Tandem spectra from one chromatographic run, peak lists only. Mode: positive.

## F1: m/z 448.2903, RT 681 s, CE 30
#M/Z  RelativeIntensity
51.7410  0.365
55.6415  0.395
78.6433  0.377
88.1121  1.000
97.4112  0.387
198.4517  0.369

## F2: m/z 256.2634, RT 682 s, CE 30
#M/Z  RelativeIntensity
59.1673  0.126
92.5294  0.156
177.1087  0.142
256.2636  1.000

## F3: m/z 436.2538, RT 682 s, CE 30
#M/Z  RelativeIntensity
149.0236  1.000
176.1006  0.384
281.8154  0.363
334.7679  0.421
379.7928  0.394

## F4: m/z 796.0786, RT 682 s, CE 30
#M/Z  RelativeIntensity
86.0962  0.029
184.0732  1.000

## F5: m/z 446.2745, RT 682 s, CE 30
#M/Z  RelativeIntensity
70.9791  0.552
88.1119  1.000
103.9732  0.555
429.6895  0.667

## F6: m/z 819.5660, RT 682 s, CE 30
#M/Z  RelativeIntensity
86.0965  0.084
146.9815  0.220
184.0522  0.031
184.0732  1.000
216.1452  0.022
603.5354  0.032
614.5274  0.065
635.5009  0.040
636.5005  0.154
760.4977  0.085
819.5741  0.048

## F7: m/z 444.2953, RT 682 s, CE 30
#M/Z  RelativeIntensity
50.8533  0.761
67.8209  0.833
88.1119  1.000
91.6403  0.833
117.3009  0.845
187.0388  0.895
401.3346  0.806

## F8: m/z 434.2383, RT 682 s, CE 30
#M/Z  RelativeIntensity
52.2949  0.951
53.5424  0.998
67.8021  0.998
80.1048  0.983
101.2151  1.000
377.6530  0.903

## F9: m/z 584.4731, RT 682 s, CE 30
#M/Z  RelativeIntensity
89.0595  0.600
133.0859  1.000
172.1507  0.349
177.1127  0.370
187.1592  0.285

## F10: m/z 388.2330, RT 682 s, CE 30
#M/Z  RelativeIntensity
50.0293  0.261
88.1120  1.000
148.0428  0.265
151.8767  0.270
169.8686  0.260
314.1356  0.304

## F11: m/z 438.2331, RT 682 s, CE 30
#M/Z  RelativeIntensity
104.0061  0.516
111.0911  0.531
133.0859  1.000
160.0711  0.442
185.0582  0.479
186.9013  0.511
264.9977  0.504
268.3049  0.474

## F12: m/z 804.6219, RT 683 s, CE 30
#M/Z  RelativeIntensity
86.0965  0.042
184.0730  1.000
620.5486  0.028
746.5699  0.081

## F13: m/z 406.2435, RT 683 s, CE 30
#M/Z  RelativeIntensity
100.8681  0.951
137.8291  1.000

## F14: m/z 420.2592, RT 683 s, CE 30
#M/Z  RelativeIntensity
80.4405  0.877
97.0967  1.000
111.8019  0.929
356.2853  0.965

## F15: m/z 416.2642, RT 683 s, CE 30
#M/Z  RelativeIntensity
61.0459  0.614
88.1119  1.000
92.1166  0.575
365.1964  0.601

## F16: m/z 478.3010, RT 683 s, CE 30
#M/Z  RelativeIntensity
54.3631  0.221
87.7017  0.225
88.1119  1.000
112.5357  0.250
290.0566  0.256

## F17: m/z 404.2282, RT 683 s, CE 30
#M/Z  RelativeIntensity
73.0009  0.367
88.1120  1.000
244.7698  0.362
274.7607  0.346
346.9706  0.376

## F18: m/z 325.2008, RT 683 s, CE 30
#M/Z  RelativeIntensity
51.9555  0.828
83.8947  1.000
113.0602  0.811
277.0387  0.816

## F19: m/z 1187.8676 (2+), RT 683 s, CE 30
#M/Z  RelativeIntensity
177.0345  0.109
184.0731  1.000
502.3279  0.298
504.3400  0.146
623.4944  0.187
747.5046  0.230
806.5694  0.521
807.5748  0.184
859.3033  0.175
915.4604  0.154
1916.9907  0.161

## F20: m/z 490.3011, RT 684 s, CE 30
#M/Z  RelativeIntensity
54.2683  0.425
72.6194  0.430
88.1118  1.000
301.1516  0.458
322.8393  0.424

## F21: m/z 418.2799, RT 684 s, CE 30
#M/Z  RelativeIntensity
68.9530  0.932
88.1120  1.000
98.7438  0.973
102.2824  0.858
105.3941  0.942
208.4906  0.908
212.9815  0.882

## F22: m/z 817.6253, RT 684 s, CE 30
#M/Z  RelativeIntensity
146.9821  0.803
184.0740  0.698
254.8558  0.245
613.5237  0.258
635.5024  1.000
759.4949  0.422

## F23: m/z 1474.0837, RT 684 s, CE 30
#M/Z  RelativeIntensity
184.0730  1.000
305.7188  0.029
784.5851  0.128

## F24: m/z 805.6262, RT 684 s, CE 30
#M/Z  RelativeIntensity
86.0962  0.207
95.0855  0.036
146.9816  0.933
150.8265  0.020
183.0715  0.022
184.0730  0.399
263.2401  0.022
465.2385  0.066
601.5178  0.328
623.3701  0.047
623.5005  1.000
747.4894  0.396

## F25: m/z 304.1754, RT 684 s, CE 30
#M/Z  RelativeIntensity
53.4785  1.000
267.4802  0.997

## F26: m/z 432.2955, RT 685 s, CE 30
#M/Z  RelativeIntensity
59.0601  0.331
64.6552  0.276
71.1741  0.228
77.7108  0.332
88.1120  1.000
278.0615  0.327

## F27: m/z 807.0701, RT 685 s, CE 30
#M/Z  RelativeIntensity
86.0963  0.237
95.0853  0.043
121.1011  0.021
146.9816  1.000
184.0733  0.055
465.2372  0.045
601.5182  0.223
602.5229  0.098
623.5009  0.683
624.5035  0.326
747.4924  0.278
748.4960  0.134

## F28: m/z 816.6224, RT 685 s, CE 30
#M/Z  RelativeIntensity
184.0731  1.000
297.0947  0.132
336.8805  0.131
456.9680  0.151
532.1943  0.153
758.5503  0.172

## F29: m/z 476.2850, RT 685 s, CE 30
#M/Z  RelativeIntensity
51.8067  0.816
63.0823  0.891
229.0893  0.923
276.5686  0.842
384.2360  1.000

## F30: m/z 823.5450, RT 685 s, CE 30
#M/Z  RelativeIntensity
86.0966  0.038
125.0000  0.024
162.9572  0.022
184.0731  1.000
185.0765  0.111

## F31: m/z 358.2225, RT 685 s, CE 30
#M/Z  RelativeIntensity
66.1205  0.337
88.1120  1.000
117.3172  0.413

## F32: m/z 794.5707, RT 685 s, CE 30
#M/Z  RelativeIntensity
95.0852  0.153
146.9822  0.196
170.0583  0.226
184.0733  1.000
339.2910  0.154
457.3469  0.104
502.3243  0.154
573.3391  0.125
625.5230  0.430

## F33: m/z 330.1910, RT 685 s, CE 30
#M/Z  RelativeIntensity
53.6561  0.840
59.9957  0.869
61.2664  0.958
64.8684  0.990
65.9272  0.781
66.3429  1.000
264.5606  0.965
277.3524  0.924

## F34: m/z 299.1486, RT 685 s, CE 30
#M/Z  RelativeIntensity
82.3041  0.901
192.7454  1.000
202.6392  0.952

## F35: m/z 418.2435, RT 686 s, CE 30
#M/Z  RelativeIntensity
59.0604  0.679
67.8947  0.537
88.1120  1.000
119.9411  0.683
125.0957  0.597
407.7975  0.575

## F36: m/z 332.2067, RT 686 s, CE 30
#M/Z  RelativeIntensity
54.3049  0.611
81.3231  0.559
85.7662  0.523
88.1119  0.743
99.7143  0.529
169.0857  1.000
299.5645  0.528
308.3403  0.572

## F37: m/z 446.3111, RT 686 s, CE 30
#M/Z  RelativeIntensity
60.9875  0.288
68.9389  0.284
88.1119  1.000
115.5400  0.299
124.4337  0.326
141.7531  0.266

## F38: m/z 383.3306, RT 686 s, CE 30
#M/Z  RelativeIntensity
61.9299  0.197
367.7634  0.194
367.8307  0.182
383.3307  1.000

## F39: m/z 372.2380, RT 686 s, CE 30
#M/Z  RelativeIntensity
54.6531  0.376
56.1390  0.410
68.7984  0.414
88.1119  1.000
97.2886  0.363
102.1275  0.375

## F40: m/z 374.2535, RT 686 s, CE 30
#M/Z  RelativeIntensity
53.5460  0.353
57.9324  0.381
74.0964  0.584
88.1120  1.000
101.2415  0.364
126.6555  0.416
151.5847  0.315
182.5353  0.363
200.2678  0.393
321.6169  0.344

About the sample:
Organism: Caenorhabditis elegans
Acquired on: Thermo Orbitrap ID-X Tribrid
Sample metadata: medium: NGM plates with OP50, 51 mM NaCl; method: positive mode lipidomics, C18; genotype: osm-8(dr170) mutant; material: whole worms (day 1 adults); time: day 1 adult; sample source: C.Elegans tissue
Study: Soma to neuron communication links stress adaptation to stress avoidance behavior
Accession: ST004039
